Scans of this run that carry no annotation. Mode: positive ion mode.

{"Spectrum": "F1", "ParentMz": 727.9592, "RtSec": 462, "mz_array": [184.0755, 227.1245, 301.2121, 302.2161, 337.2731, 338.2728, 339.2848, 413.2494, 414.2513, 540.4788, 541.4752, 542.4791, 587.5217, 625.8839, 665.4780, 724.5430, 725.5529, 727.9594], "intensity_array": [100, 4, 32, 7, 24, 11, 7, 29, 6, 6, 17, 8, 5, 6, 12, 9, 7, 61]}

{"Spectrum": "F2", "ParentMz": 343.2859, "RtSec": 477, "mz_array": [105.0777, 108.0841, 125.0013, 125.1028, 144.1418, 169.0004, 178.1576, 184.0074, 184.0750, 185.0759, 206.1910, 207.1944, 208.2063, 209.2092, 210.2220, 312.3194, 341.2510, 341.4009], "intensity_array": [2, 2, 13, 2, 2, 2, 3, 2, 100, 7, 17, 5, 41, 9, 2, 6, 3, 6]}

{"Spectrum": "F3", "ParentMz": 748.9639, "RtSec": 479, "mz_array": [120.9702, 163.1546, 164.0098, 184.0750, 269.1359, 269.1878, 276.2625, 337.2757, 363.2912, 385.2313, 455.2620, 456.2606, 604.5422, 605.5397, 606.5727, 706.4769, 746.5166, 748.9634], "intensity_array": [8, 8, 17, 100, 10, 10, 9, 17, 8, 8, 49, 20, 17, 40, 15, 10, 9, 65]}

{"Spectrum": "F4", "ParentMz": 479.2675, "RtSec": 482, "mz_array": [107.0832, 109.1059, 163.1145, 167.1072, 173.0232, 200.2358, 245.2255, 256.2994, 257.3032, 262.1940, 263.2401, 265.2414, 284.3319, 337.2601, 401.2267, 403.2292, 476.5277, 479.2666], "intensity_array": [2, 2, 1, 1, 1, 1, 1, 1, 1, 1, 1, 1, 3, 1, 1, 1, 1, 100]}

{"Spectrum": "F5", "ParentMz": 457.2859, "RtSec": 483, "mz_array": [147.1197, 177.0539, 187.0330, 188.0795, 263.1926, 279.2677, 289.0953, 290.1029, 300.3218, 345.1618, 346.1643, 357.2380, 401.2210, 402.2245, 403.2189, 419.2301, 455.2792, 455.5211], "intensity_array": [5, 4, 5, 4, 4, 4, 30, 9, 11, 75, 24, 4, 100, 16, 8, 4, 4, 3]}

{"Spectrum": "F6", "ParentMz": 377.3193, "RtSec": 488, "mz_array": [107.0902, 142.0816, 143.0868, 149.1358, 157.1042, 158.1091, 159.1199, 160.1221, 171.1194, 195.1176, 197.1324, 209.1290, 211.1505, 223.1482, 237.1641, 251.1781, 252.1879, 377.3189], "intensity_array": [4, 6, 4, 11, 100, 12, 53, 5, 11, 4, 5, 5, 6, 5, 5, 6, 4, 61]}

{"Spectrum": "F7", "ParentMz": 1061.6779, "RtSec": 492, "mz_array": [333.2013, 389.2263, 572.3621, 587.3526, 589.3376, 603.3436, 627.3547, 699.4470, 731.4578, 733.4856, 741.4475, 756.4838, 771.4583, 813.4934, 901.5801, 973.5723, 974.5980, 1061.6749], "intensity_array": [20, 21, 21, 32, 34, 25, 19, 22, 20, 20, 20, 23, 20, 33, 24, 30, 26, 100]}

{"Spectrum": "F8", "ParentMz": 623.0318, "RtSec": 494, "mz_array": [274.9330, 289.9414, 331.9526, 351.9596, 353.9550, 393.9691, 413.9753, 415.9740, 455.9871, 457.9807, 463.3383, 475.9926, 477.9892, 540.0056, 541.0068, 558.0151, 620.7034, 623.0325], "intensity_array": [5, 8, 9, 8, 7, 22, 15, 13, 19, 6, 8, 21, 32, 100, 13, 31, 7, 95]}

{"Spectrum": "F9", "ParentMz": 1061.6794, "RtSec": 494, "mz_array": [571.3606, 573.3310, 587.3505, 589.3196, 613.3326, 627.3604, 630.3746, 715.4413, 733.4653, 741.4628, 755.4587, 773.4445, 901.5563, 933.5594, 973.5918, 974.5811, 1059.6808, 1061.6780], "intensity_array": [20, 17, 25, 25, 18, 19, 18, 20, 19, 18, 25, 27, 20, 25, 32, 22, 22, 100]}

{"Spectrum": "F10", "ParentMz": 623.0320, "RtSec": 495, "mz_array": [289.9412, 331.9542, 351.9585, 353.9551, 393.9699, 413.9787, 415.9723, 455.9885, 457.9818, 463.3429, 475.9942, 477.9902, 478.9810, 540.0064, 541.0081, 558.0164, 620.7058, 623.0322], "intensity_array": [6, 13, 10, 5, 25, 15, 17, 23, 6, 6, 21, 41, 5, 100, 15, 35, 10, 94]}

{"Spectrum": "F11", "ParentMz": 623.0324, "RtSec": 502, "mz_array": [269.9389, 287.9495, 289.9397, 331.9524, 351.9596, 393.9681, 413.9746, 415.9721, 455.9849, 457.9836, 475.9948, 477.9892, 540.0055, 541.0125, 558.0161, 559.0203, 620.7057, 623.0319], "intensity_array": [5, 5, 6, 13, 10, 28, 14, 15, 21, 9, 22, 36, 100, 10, 29, 4, 15, 100]}

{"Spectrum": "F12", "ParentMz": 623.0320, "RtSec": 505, "mz_array": [248.9792, 289.9419, 331.9534, 333.9480, 351.9597, 353.9528, 393.9689, 413.9748, 415.9706, 455.9861, 457.9815, 475.9938, 477.9882, 540.0059, 541.0090, 558.0167, 620.7056, 623.0319], "intensity_array": [4, 8, 12, 4, 9, 5, 17, 12, 14, 18, 5, 18, 32, 100, 11, 32, 11, 83]}

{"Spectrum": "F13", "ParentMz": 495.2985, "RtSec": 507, "mz_array": [494.5634, 495.2128, 495.2985, 495.5657], "intensity_array": [10, 1, 100, 3]}

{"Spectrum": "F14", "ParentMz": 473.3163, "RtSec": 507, "mz_array": [173.0376, 249.0669, 250.0706, 305.1291, 306.1328, 361.1917, 362.1943, 363.1977, 417.2549, 418.2575], "intensity_array": [1, 31, 9, 73, 13, 100, 22, 2, 13, 3]}

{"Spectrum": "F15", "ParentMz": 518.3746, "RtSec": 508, "mz_array": [249.0685, 250.0730, 305.1301, 306.1317, 361.1912, 362.1952, 363.1975, 417.2539, 418.2576, 473.3192, 474.3242], "intensity_array": [6, 1, 32, 6, 100, 22, 2, 34, 10, 12, 4]}

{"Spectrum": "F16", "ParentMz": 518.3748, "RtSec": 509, "mz_array": [184.0688, 219.2161, 249.0670, 270.3130, 305.1286, 306.1322, 361.1907, 362.1952, 363.1968, 417.2550, 418.2583, 419.2570, 473.3141, 474.3172], "intensity_array": [2, 1, 10, 2, 27, 7, 100, 23, 1, 31, 8, 1, 5, 4]}

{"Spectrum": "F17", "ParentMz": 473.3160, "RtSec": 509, "mz_array": [99.0471, 109.1070, 147.1230, 173.0404, 229.1416, 235.2420, 249.0677, 250.0704, 305.1291, 306.1328, 352.3883, 361.1925, 362.1897, 363.2045, 417.2532, 418.2657, 420.2679, 471.3637], "intensity_array": [2, 2, 7, 4, 2, 2, 33, 4, 60, 17, 2, 100, 24, 5, 17, 3, 2, 2]}

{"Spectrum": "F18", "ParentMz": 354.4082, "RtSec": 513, "mz_array": [98.9909, 100.0790, 125.0068, 149.1342, 180.1803, 184.0752, 185.0770, 208.2071, 209.2061, 230.1396, 249.1396, 273.2967, 295.1561, 311.3434, 338.3421, 352.3536, 352.3877, 354.4075], "intensity_array": [1, 1, 2, 1, 1, 11, 1, 8, 2, 1, 1, 1, 1, 1, 1, 2, 2, 100]}

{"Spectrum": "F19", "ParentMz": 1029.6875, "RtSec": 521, "mz_array": [317.2045, 335.2196, 557.3472, 627.3788, 629.3680, 699.4505, 701.4480, 755.4749, 757.4915, 782.4906, 813.4823, 814.4799, 851.5820, 853.5165, 901.5734, 941.5959, 942.6084, 1029.6870], "intensity_array": [28, 25, 27, 21, 43, 23, 22, 32, 30, 20, 24, 23, 20, 20, 28, 66, 42, 100]}

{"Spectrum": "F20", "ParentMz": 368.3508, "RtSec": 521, "mz_array": [199.9656, 268.2964, 280.3011, 281.2940, 282.3135, 296.3336, 298.3118, 308.3264, 309.3280, 312.3260, 313.3411, 324.3594, 338.3417, 352.3914, 366.3435, 366.3727, 366.4071, 368.3506], "intensity_array": [8, 13, 34, 8, 25, 33, 23, 48, 9, 38, 8, 9, 23, 7, 8, 8, 26, 100]}

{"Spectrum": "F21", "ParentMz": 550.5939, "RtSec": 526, "mz_array": [211.2037, 267.2687, 282.2817, 282.3123, 284.3308, 296.2592, 296.2857, 296.3294, 297.3362, 298.3136, 298.3462, 300.3148, 310.3651, 340.3942, 534.5576, 534.5974, 548.5782, 550.5945], "intensity_array": [2, 14, 3, 2, 5, 1, 1, 15, 1, 2, 1, 2, 1, 1, 2, 4, 3, 100]}

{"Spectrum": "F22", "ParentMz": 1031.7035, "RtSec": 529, "mz_array": [181.0500, 305.1378, 333.2024, 389.2374, 475.2654, 505.2755, 533.3452, 589.3412, 629.3669, 629.3908, 643.3752, 701.4687, 727.4741, 741.4774, 783.5074, 943.6195, 944.6212, 1031.7014], "intensity_array": [42, 19, 23, 26, 20, 33, 21, 20, 24, 25, 24, 22, 25, 22, 21, 97, 57, 100]}

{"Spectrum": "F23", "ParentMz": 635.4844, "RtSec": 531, "mz_array": [197.0795, 213.0725, 323.2582, 395.2755, 396.2786, 409.2932, 423.3049, 437.3183, 495.3712, 505.3820, 506.3975, 517.3869, 519.4019, 547.3950, 548.4009, 617.4729, 618.4800, 635.4899], "intensity_array": [6, 43, 9, 39, 12, 11, 8, 6, 7, 6, 8, 7, 7, 100, 24, 25, 12, 22]}

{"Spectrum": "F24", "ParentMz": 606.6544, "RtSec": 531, "mz_array": [124.0932, 267.2688, 284.3351, 296.3275, 297.3379, 298.3205, 300.3319, 323.3320, 324.3334, 324.3611, 326.3835, 340.4014, 352.3904, 590.6191, 590.6494, 604.6358, 604.6851, 606.6521], "intensity_array": [2, 5, 3, 7, 1, 2, 3, 7, 1, 2, 1, 1, 8, 2, 3, 3, 2, 100]}

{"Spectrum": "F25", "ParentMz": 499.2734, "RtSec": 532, "mz_array": [95.0940, 178.1293, 182.1183, 206.1879, 208.2029, 219.1078, 232.0561, 282.3194, 285.3374, 333.1665, 340.4004, 372.7943, 379.3690, 441.2278, 496.5438, 496.5796, 497.5508, 499.2720], "intensity_array": [3, 3, 2, 4, 3, 3, 2, 2, 2, 3, 3, 3, 3, 2, 8, 11, 9, 100]}

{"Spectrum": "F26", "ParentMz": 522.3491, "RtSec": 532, "mz_array": [130.0526, 184.0748, 239.2338, 254.0428, 256.3007, 267.2659, 268.3018, 270.3182, 271.3233, 284.3313, 296.3347, 299.0688, 309.1057, 338.3348, 339.4006, 365.1697, 506.5700, 520.5811], "intensity_array": [63, 39, 64, 37, 26, 48, 67, 88, 51, 46, 44, 34, 27, 29, 29, 53, 35, 100]}

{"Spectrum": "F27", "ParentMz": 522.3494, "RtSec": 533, "mz_array": [109.1061, 165.1059, 167.0633, 184.0729, 193.0907, 197.1375, 239.2387, 240.2401, 268.3022, 270.3152, 271.3170, 282.3158, 296.3328, 338.3841, 340.3934, 365.1664, 506.5464, 520.5755], "intensity_array": [35, 14, 18, 21, 17, 17, 29, 15, 38, 94, 20, 18, 30, 16, 14, 16, 17, 100]}

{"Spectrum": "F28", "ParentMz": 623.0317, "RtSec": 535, "mz_array": [269.9364, 287.9485, 289.9463, 331.9546, 351.9583, 353.9557, 393.9705, 413.9759, 415.9713, 455.9870, 457.9837, 475.9929, 477.9891, 540.0057, 541.0063, 558.0174, 620.7036, 623.0331], "intensity_array": [5, 5, 7, 8, 7, 5, 25, 19, 15, 18, 7, 21, 37, 92, 9, 30, 19, 100]}

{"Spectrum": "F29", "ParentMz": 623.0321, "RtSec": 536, "mz_array": [269.9392, 289.9440, 290.9265, 331.9526, 333.9500, 351.9615, 393.9714, 413.9743, 415.9727, 455.9886, 457.9816, 475.9920, 477.9878, 540.0050, 541.0079, 558.0164, 620.7079, 623.0314], "intensity_array": [5, 9, 5, 12, 5, 8, 26, 15, 12, 21, 9, 25, 40, 100, 9, 35, 20, 96]}

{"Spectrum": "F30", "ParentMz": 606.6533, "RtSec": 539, "mz_array": [267.2696, 282.3158, 284.3292, 296.3279, 297.3339, 323.3268, 324.3382, 340.3897, 352.3922, 353.3965, 354.4026, 356.3831, 590.6233, 590.6608, 591.6569, 604.6292, 604.6756, 606.6540], "intensity_array": [6, 2, 4, 5, 2, 4, 1, 4, 6, 2, 1, 2, 2, 4, 1, 2, 5, 100]}

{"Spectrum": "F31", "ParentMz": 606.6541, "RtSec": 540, "mz_array": [159.1096, 177.1228, 267.2704, 268.2702, 284.3322, 296.3315, 297.3315, 323.3354, 324.3306, 338.3694, 352.3929, 353.3925, 354.3683, 354.4017, 590.6614, 591.6641, 604.6707, 606.6543], "intensity_array": [1, 1, 8, 2, 2, 9, 2, 4, 1, 1, 7, 1, 5, 1, 5, 2, 6, 100]}

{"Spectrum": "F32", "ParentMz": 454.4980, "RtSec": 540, "mz_array": [95.0698, 128.1485, 187.0377, 200.2436, 256.2988, 282.3136, 283.3152, 284.3292, 285.3318, 300.3251, 301.3290, 315.1883, 328.3580, 338.3705, 340.4060, 400.4074, 452.4721, 452.5187], "intensity_array": [1, 1, 4, 2, 2, 4, 1, 2, 1, 100, 14, 2, 2, 3, 2, 2, 4, 62]}

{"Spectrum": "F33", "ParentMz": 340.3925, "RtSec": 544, "mz_array": [95.0913, 96.0884, 100.0837, 107.0910, 110.1024, 114.0977, 138.1303, 180.1752, 256.2642, 257.2657, 270.2771, 271.2863, 300.2864, 305.3231, 320.3255, 321.3339, 338.3410, 340.3925], "intensity_array": [2, 2, 1, 1, 2, 1, 1, 1, 1, 1, 2, 1, 1, 1, 5, 1, 31, 100]}

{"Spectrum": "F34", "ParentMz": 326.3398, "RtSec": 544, "mz_array": [126.1315, 142.0669, 215.1821, 219.0560, 238.1319, 258.8993, 279.0996, 282.3135, 283.3204, 307.1569, 308.3240, 324.3323, 326.3401], "intensity_array": [2, 2, 2, 1, 1, 1, 2, 17, 3, 2, 1, 6, 100]}

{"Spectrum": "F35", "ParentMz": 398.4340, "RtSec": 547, "mz_array": [144.1771, 148.0872, 170.1933, 172.1954, 189.1295, 254.2840, 272.2964, 282.3207, 284.3352, 310.3441, 311.3489, 328.3357, 328.3629, 340.3910, 352.3938, 354.3702, 380.4162, 396.4533], "intensity_array": [3, 3, 4, 3, 5, 4, 8, 5, 6, 33, 3, 3, 12, 4, 5, 4, 4, 100]}

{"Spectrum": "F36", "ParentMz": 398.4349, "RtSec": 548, "mz_array": [102.1009, 144.1786, 268.2993, 272.2993, 273.3010, 282.3170, 283.3175, 284.3341, 300.3291, 310.3476, 328.3500, 329.3631, 336.3567, 338.3847, 340.3540, 354.3627, 396.3864, 396.4544], "intensity_array": [4, 6, 5, 10, 5, 6, 5, 4, 6, 28, 13, 4, 7, 7, 15, 4, 10, 100]}

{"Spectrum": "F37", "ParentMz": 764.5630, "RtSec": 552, "mz_array": [95.0908, 109.0974, 127.0789, 164.0148, 184.0751, 236.1546, 337.2790, 426.2463, 448.2700, 474.3758, 594.5140, 602.5067, 623.5012, 624.5075, 643.5302, 708.5112, 750.5911, 764.5667], "intensity_array": [2, 2, 2, 3, 25, 3, 2, 2, 2, 5, 2, 2, 6, 4, 2, 2, 6, 100]}

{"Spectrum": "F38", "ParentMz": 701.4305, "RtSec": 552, "mz_array": [109.1000, 121.1038, 137.0951, 184.0744, 185.0856, 189.1257, 193.1165, 223.0644, 266.2822, 299.0631, 313.2578, 355.0713, 429.1078, 519.3704, 522.5251, 626.3804, 699.5313, 701.4295], "intensity_array": [1, 1, 2, 27, 2, 1, 2, 1, 3, 2, 1, 1, 1, 2, 1, 1, 4, 100]}

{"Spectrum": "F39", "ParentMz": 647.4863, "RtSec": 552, "mz_array": [153.0585, 195.1274, 207.1022, 209.1093, 211.0552, 235.1320, 263.1267, 313.2653, 335.1498, 340.3902, 450.3198, 519.2969, 519.3645, 520.3692, 521.3734, 531.4085, 559.4124, 644.6228], "intensity_array": [5, 4, 13, 7, 5, 6, 21, 9, 9, 7, 5, 6, 100, 27, 8, 4, 7, 4]}

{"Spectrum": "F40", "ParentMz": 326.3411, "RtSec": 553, "mz_array": [97.0589, 97.0718, 97.1018, 98.1040, 149.0313, 170.1907, 227.2505, 247.1292, 279.9144, 284.2861, 308.3324, 324.3092, 324.3651, 326.3398], "intensity_array": [4, 6, 5, 6, 5, 5, 5, 5, 5, 5, 14, 8, 4, 100]}

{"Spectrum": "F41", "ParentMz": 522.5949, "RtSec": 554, "mz_array": [95.0915, 96.0976, 184.0726, 208.9135, 239.2372, 268.2990, 269.3065, 270.3176, 271.3217, 272.2878, 284.3321, 296.3317, 298.3359, 354.3681, 356.3801, 506.5782, 520.5742, 522.5939], "intensity_array": [2, 2, 3, 2, 3, 12, 2, 9, 2, 3, 3, 8, 3, 2, 2, 3, 10, 100]}

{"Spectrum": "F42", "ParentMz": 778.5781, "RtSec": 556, "mz_array": [102.0689, 137.1325, 140.0798, 145.1071, 184.0752, 191.1903, 237.1159, 294.2226, 312.2967, 348.2854, 355.0613, 371.1044, 373.0949, 434.0048, 496.3196, 708.6623, 774.6160, 778.5793], "intensity_array": [3, 3, 3, 4, 42, 3, 3, 3, 3, 3, 8, 4, 4, 3, 4, 3, 4, 100]}

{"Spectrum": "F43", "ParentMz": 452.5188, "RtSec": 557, "mz_array": [142.9453, 149.1406, 174.1836, 191.1897, 200.2360, 282.3103, 283.3201, 284.3300, 285.3335, 300.2773, 300.3256, 301.3314, 310.3423, 338.3774, 354.4016, 356.3889, 450.4207, 452.5183], "intensity_array": [1, 1, 1, 2, 4, 3, 2, 3, 2, 2, 44, 5, 1, 2, 3, 2, 1, 100]}

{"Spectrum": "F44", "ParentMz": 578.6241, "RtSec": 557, "mz_array": [95.0941, 267.2668, 268.2955, 270.3185, 295.3038, 296.3316, 298.3173, 300.3250, 309.2768, 310.3074, 324.3662, 326.3749, 341.4011, 562.6429, 575.4833, 576.4719, 576.6364, 578.6255], "intensity_array": [2, 4, 4, 6, 2, 8, 3, 7, 3, 3, 8, 8, 4, 4, 8, 5, 12, 100]}

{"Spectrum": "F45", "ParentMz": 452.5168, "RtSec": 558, "mz_array": [96.0625, 187.0350, 200.2375, 256.2971, 281.1336, 282.3141, 283.3233, 284.3286, 285.3293, 300.3248, 301.3301, 338.3630, 338.3849, 352.3235, 354.3582, 366.3645, 406.4017, 452.5163], "intensity_array": [1, 1, 6, 2, 1, 7, 1, 2, 1, 50, 8, 2, 2, 1, 1, 1, 2, 100]}

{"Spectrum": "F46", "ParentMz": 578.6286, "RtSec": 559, "mz_array": [239.2417, 267.2782, 268.2878, 270.3220, 282.3158, 296.2983, 296.3316, 297.3331, 300.3303, 323.3183, 324.3631, 326.3315, 326.3645, 352.3864, 562.6234, 576.4810, 576.6447, 578.6288], "intensity_array": [6, 6, 7, 6, 5, 5, 5, 4, 11, 5, 6, 5, 7, 7, 7, 5, 9, 100]}

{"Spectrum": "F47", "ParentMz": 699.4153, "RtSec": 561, "mz_array": [139.0804, 155.0126, 173.1247, 177.1745, 184.0753, 235.1374, 237.0993, 266.2970, 299.0640, 313.2741, 329.1495, 337.2677, 355.0702, 359.0282, 373.2887, 378.3280, 532.4839, 699.4191], "intensity_array": [4, 3, 3, 5, 12, 3, 3, 4, 5, 4, 4, 6, 3, 6, 3, 4, 5, 100]}

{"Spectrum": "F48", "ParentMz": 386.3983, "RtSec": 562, "mz_array": [111.1211, 156.1748, 254.2693, 267.2598, 282.3147, 283.3186, 284.3297, 285.3330, 286.3301, 296.3291, 300.3245, 301.3292, 302.3291, 323.3314, 338.3766, 368.3420, 368.3860, 369.3916], "intensity_array": [1, 1, 2, 1, 76, 17, 97, 20, 3, 5, 100, 17, 1, 1, 5, 2, 13, 4]}

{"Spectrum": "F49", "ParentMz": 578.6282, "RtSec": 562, "mz_array": [97.1067, 109.1065, 239.2349, 268.2968, 270.3116, 282.2830, 295.2998, 296.3280, 300.3274, 322.2389, 324.3554, 326.3846, 356.3867, 369.3876, 562.6335, 563.6219, 576.4371, 576.6361], "intensity_array": [25, 30, 29, 44, 60, 24, 37, 79, 100, 27, 66, 66, 33, 25, 27, 32, 27, 77]}

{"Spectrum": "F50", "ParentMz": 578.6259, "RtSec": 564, "mz_array": [246.2339, 267.2701, 268.3018, 284.3290, 295.2947, 296.3311, 298.2998, 298.3423, 300.3011, 300.3271, 301.3314, 312.3643, 324.3651, 326.3846, 562.6489, 576.4292, 576.6449, 578.6335], "intensity_array": [5, 7, 7, 11, 5, 5, 4, 4, 4, 12, 6, 4, 9, 5, 5, 4, 17, 100]}

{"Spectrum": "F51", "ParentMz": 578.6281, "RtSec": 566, "mz_array": [95.0944, 101.0774, 239.2405, 256.3043, 268.2701, 268.2972, 282.3165, 295.3060, 296.3295, 300.3233, 323.3294, 324.3612, 326.3843, 338.3632, 340.3846, 352.3876, 576.6459, 578.6273], "intensity_array": [4, 3, 6, 3, 3, 5, 4, 5, 6, 20, 6, 12, 5, 3, 3, 3, 14, 100]}

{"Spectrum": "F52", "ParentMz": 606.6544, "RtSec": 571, "mz_array": [97.1083, 109.0986, 123.1207, 223.1110, 267.2669, 296.3246, 297.3297, 323.3264, 340.3885, 352.3901, 353.3912, 354.3675, 590.6494, 591.6499, 604.5583, 604.6428, 604.6812, 606.6531], "intensity_array": [2, 2, 2, 1, 8, 6, 3, 3, 1, 7, 2, 2, 4, 1, 1, 2, 2, 100]}

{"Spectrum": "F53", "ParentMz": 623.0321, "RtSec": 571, "mz_array": [289.9423, 291.9402, 300.3238, 331.9562, 333.9512, 351.9611, 353.9590, 393.9712, 413.9746, 415.9683, 455.9874, 475.9897, 477.9873, 540.0057, 541.0113, 558.0158, 620.7056, 623.0327], "intensity_array": [12, 6, 14, 8, 6, 14, 8, 23, 11, 17, 21, 20, 42, 100, 11, 26, 66, 83]}

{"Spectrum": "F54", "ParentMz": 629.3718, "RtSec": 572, "mz_array": [223.0668, 225.0463, 239.1610, 284.2889, 313.2560, 329.3386, 377.2676, 401.2723, 527.3548, 573.4442, 575.4799, 627.5518, 629.3730], "intensity_array": [2, 1, 1, 1, 1, 1, 2, 2, 1, 1, 1, 2, 100]}

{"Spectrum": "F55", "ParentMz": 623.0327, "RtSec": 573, "mz_array": [289.9437, 300.3239, 329.9588, 331.9538, 351.9624, 393.9654, 413.9814, 415.9729, 455.9876, 457.9824, 475.9907, 477.9886, 495.2666, 540.0052, 541.0088, 558.0201, 620.7087, 623.0337], "intensity_array": [10, 20, 8, 14, 9, 23, 20, 20, 22, 9, 19, 41, 11, 100, 9, 35, 76, 98]}

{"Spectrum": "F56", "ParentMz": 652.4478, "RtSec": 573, "mz_array": [327.0773, 383.1420, 439.2045, 440.2101, 495.2642, 496.2697, 497.2650, 551.3304, 552.3280, 553.3337, 607.3867, 608.3968, 609.3922, 632.6685, 648.7389, 649.7390, 650.6925, 650.7475], "intensity_array": [3, 11, 41, 10, 100, 36, 5, 49, 15, 4, 21, 15, 4, 4, 3, 8, 7, 3]}

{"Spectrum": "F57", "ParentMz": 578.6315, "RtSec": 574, "mz_array": [239.2360, 268.3054, 270.3171, 282.3160, 295.2972, 296.3332, 300.3263, 301.3271, 323.3276, 324.3698, 326.3756, 338.3671, 340.3910, 353.3944, 562.6128, 562.6456, 576.6362, 578.6266], "intensity_array": [3, 9, 7, 8, 6, 8, 25, 3, 4, 4, 6, 3, 4, 3, 3, 4, 21, 100]}

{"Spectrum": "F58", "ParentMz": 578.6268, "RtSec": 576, "mz_array": [206.1908, 207.1912, 242.2878, 256.3004, 267.2684, 268.2759, 281.2917, 282.2728, 282.3182, 295.2898, 296.3324, 300.3240, 301.3214, 326.3738, 352.3895, 562.6316, 576.6399, 578.6242], "intensity_array": [13, 4, 4, 3, 6, 4, 3, 5, 5, 6, 6, 17, 4, 8, 4, 4, 20, 100]}

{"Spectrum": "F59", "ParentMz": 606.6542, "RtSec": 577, "mz_array": [267.2639, 268.2741, 270.3254, 284.2908, 285.3262, 296.3287, 297.3440, 300.3274, 323.3399, 324.3342, 326.3823, 352.3924, 354.3640, 356.3848, 590.6539, 603.6191, 604.6627, 606.6522], "intensity_array": [3, 2, 2, 2, 1, 8, 2, 3, 2, 2, 2, 7, 2, 4, 4, 1, 4, 100]}

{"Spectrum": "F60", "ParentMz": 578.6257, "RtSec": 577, "mz_array": [195.1243, 239.2439, 267.2723, 268.3007, 270.3186, 282.3141, 284.3329, 295.3009, 296.3046, 296.3281, 300.3274, 301.3333, 323.3272, 324.3701, 326.3767, 562.5840, 576.6331, 578.6282], "intensity_array": [4, 3, 6, 5, 4, 4, 4, 10, 4, 4, 22, 5, 3, 4, 4, 5, 15, 100]}

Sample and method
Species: Trachymyrmex septentrionalis
MS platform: impact
Extract: dichloromethane-methanol 2:1
Material: ant
Treatment: Trichoderma sp. JKS1921
Project: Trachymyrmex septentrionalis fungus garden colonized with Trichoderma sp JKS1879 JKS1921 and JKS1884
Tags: Fungus garden, Trichoderma
Accession: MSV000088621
